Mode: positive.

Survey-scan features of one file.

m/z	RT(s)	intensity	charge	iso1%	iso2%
223.081	713	6.7e0	-	-	-
498.414	713	5.1e0	-	-	-
411.793	713	3.0e0	-	-	-
116.973	714	1.1e1	-	-	-
224.007	714	1.1e1	-	-	-
183.934	714	7.1e0	-	-	-
149.944	715	2.2e1	-	-	-
282.299	715	1.4e1	-	-	-
106.911	715	8.1e0	-	-	-
297.095	716	1.0e1	-	-	-
281.063	716	8.1e0	-	-	-
113.023	716	4.3e0	-	-	-
126.979	716	4.1e0	-	-	-
101.078	717	1.9e1	-	-	-
346.313	717	7.1e0	-	-	-
252.879	718	1.0e1	-	-	-
112.972	718	1.0e1	-	-	-
284.934	718	9.1e0	-	-	-
109.521	719	6.1e0	-	-	-
114.969	720	1.7e1	-	-	-
154.973	720	1.5e1	-	-	-
586.483	721	7.1e0	-	-	-
144.984	721	6.1e0	-	-	-
572.477	722	1.7e1	-	-	-
156.998	722	8.2e0	-	-	-
467.385	723	9.1e0	-	-	-
440.380	725	3.2e1	-	-	-
245.898	725	2.0e1	-	-	-
161.980	725	8.1e0	-	-	-
111.980	725	6.1e0	-	-	-
335.301	726	1.7e1	-	-	-
136.985	726	5.1e0	-	-	-
141.967	727	3.3e1	-	-	-
250.880	727	1.4e1	-	-	-
124.968	727	1.2e1	-	-	-
410.369	727	1.1e1	-	-	-
157.002	727	1.1e1	-	-	-
149.940	729	1.1e1	-	-	-
241.900	730	2.5e1	-	-	-
135.980	730	2.1e1	-	-	-
